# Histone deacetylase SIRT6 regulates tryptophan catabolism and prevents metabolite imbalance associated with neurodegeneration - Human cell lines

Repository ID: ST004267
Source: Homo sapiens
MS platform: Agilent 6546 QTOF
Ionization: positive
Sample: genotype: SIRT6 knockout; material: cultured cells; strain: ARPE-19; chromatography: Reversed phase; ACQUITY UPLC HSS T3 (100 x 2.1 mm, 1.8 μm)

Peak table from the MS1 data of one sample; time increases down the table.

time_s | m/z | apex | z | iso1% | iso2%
250 | 328.093 | 2.0e4 | - | - | -
251 | 265.079 | 3.2e4 | - | - | -
251 | 127.050 | 2.0e4 | - | - | -
251 | 279.133 | 1.9e4 | - | - | -
252 | 170.081 | 1.3e5 | 1 | 10 | -
252 | 292.102 | 1.2e5 | 1 | 15 | -
252 | 115.039 | 1.0e5 | - | - | -
252 | 578.302 | 8.8e4 | 1 | 25 | -
252 | 538.210 | 7.9e4 | 2 | 50 | -
252 | 740.355 | 6.7e4 | 1 | 36 | 11
252 | 454.155 | 6.2e4 | 1 | 25 | -
252 | 176.074 | 5.0e4 | - | - | -
252 | 549.201 | 3.0e4 | 2 | 51 | -
252 | 133.049 | 2.7e4 | - | - | -
252 | 155.032 | 2.4e4 | - | - | -
252 | 274.092 | 2.3e4 | - | - | -
252 | 249.126 | 2.1e4 | - | - | -
252 | 177.013 | 2.0e4 | - | - | -
254 | 101.060 | 2.3e4 | - | - | -
255 | 246.127 | 1.1e5 | - | - | -
255 | 281.113 | 3.3e4 | 1 | 17 | -
255 | 332.217 | 2.0e4 | - | - | -
257 | 196.097 | 1.1e5 | 1 | 15 | -
257 | 553.206 | 1.0e5 | 2 | 55 | -
257 | 564.197 | 5.1e4 | 2 | 52 | -
257 | 255.131 | 2.1e4 | - | - | -
259 | 223.107 | 1.2e5 | 1 | 15 | -
259 | 417.245 | 5.6e4 | 1 | 25 | -
259 | 194.117 | 4.0e4 | - | - | -
259 | 225.121 | 3.8e4 | - | - | -
259 | 301.125 | 3.8e4 | 1 | 14 | -
259 | 354.077 | 2.6e4 | - | - | -
259 | 510.007 | 1.8e4 | - | - | -
260 | 59.049 | 1.4e5 | 1 | 4 | -
260 | 135.101 | 1.1e5 | 1 | 7 | -
260 | 152.128 | 8.1e4 | 1 | 7 | -
260 | 117.091 | 7.4e4 | - | - | -
260 | 173.057 | 6.8e4 | 1 | 8 | 9
261 | 201.073 | 6.4e4 | - | - | -
261 | 291.069 | 3.4e4 | - | - | -
261 | 244.154 | 2.9e4 | - | - | -
261 | 166.159 | 2.8e4 | - | - | -
261 | 607.921 | 2.6e4 | - | - | -
261 | 269.087 | 2.4e4 | - | - | -
262 | 332.092 | 4.6e4 | 1 | 17 | -
264 | 100.112 | 2.8e4 | - | - | -
264 | 211.105 | 2.7e4 | - | - | -
265 | 344.181 | 2.1e4 | 1 | 23 | -
266 | 101.060 | 3.5e4 | - | - | -
266 | 229.154 | 2.0e4 | - | - | -
267 | 274.164 | 5.9e4 | 1 | 18 | -
269 | 257.247 | 3.3e4 | - | - | -
271 | 373.207 | 3.1e4 | 1 | 19 | -
273 | 187.094 | 6.9e4 | - | - | -
273 | 322.137 | 5.1e4 | 1 | 17 | -
273 | 300.155 | 2.9e4 | 1 | 18 | -
275 | 208.133 | 1.0e5 | 1 | 14 | -
275 | 549.971 | 2.1e4 | - | - | -
276 | 151.035 | 2.7e4 | - | - | -
280 | 203.139 | 1.2e5 | 1 | 11 | -
280 | 269.110 | 3.1e4 | - | - | -
281 | 146.060 | 2.2e4 | - | - | -
283 | 243.134 | 7.2e4 | 1 | 13 | -
283 | 105.042 | 6.5e4 | - | - | -
283 | 283.126 | 4.7e4 | 1 | 14 | -
284 | 300.191 | 3.6e4 | 1 | 20 | -
284 | 187.058 | 2.5e4 | - | - | -
284 | 165.076 | 2.3e4 | - | - | -
285 | 234.079 | 1.4e5 | 1 | 10 | 5
285 | 436.228 | 3.8e4 | 1 | 25 | -
285 | 225.048 | 2.7e4 | - | - | -
285 | 307.165 | 2.1e4 | - | - | -
286 | 578.923 | 3.2e4 | - | - | -
288 | 238.107 | 2.8e4 | - | - | -
288 | 169.083 | 1.9e4 | - | - | -
289 | 218.138 | 4.1e4 | - | - | -
291 | 146.027 | 6.0e4 | 1 | 7 | -
291 | 302.196 | 4.1e4 | 1 | 19 | -
291 | 254.117 | 3.3e4 | 1 | 24 | -
291 | 453.110 | 2.6e4 | 1 | 18 | -
293 | 264.126 | 4.4e4 | 1 | 18 | -
293 | 227.058 | 2.0e4 | - | - | -
295 | 332.181 | 8.6e4 | 1 | 17 | -
295 | 115.039 | 5.3e4 | - | - | -
295 | 155.031 | 2.9e4 | - | - | -
296 | 254.136 | 5.1e4 | 1 | 14 | -
298 | 247.129 | 9.4e4 | - | - | -
299 | 364.117 | 2.1e4 | - | - | -
304 | 140.143 | 9.6e4 | 1 | 10 | -
304 | 366.165 | 3.2e4 | 1 | 30 | -
304 | 203.139 | 1.9e4 | - | - | -
308 | 186.058 | 6.8e4 | - | - | -
309 | 146.117 | 6.8e4 | 1 | 8 | -
309 | 312.132 | 2.8e4 | 3 | 65 | -
311 | 122.096 | 6.0e4 | - | - | -
313 | 606.919 | 1.4e5 | - | - | -
313 | 172.956 | 3.0e4 | - | - | -
313 | 102.091 | 2.7e4 | - | - | -
313 | 304.150 | 2.4e4 | - | - | -
313 | 153.052 | 1.9e4 | - | - | -
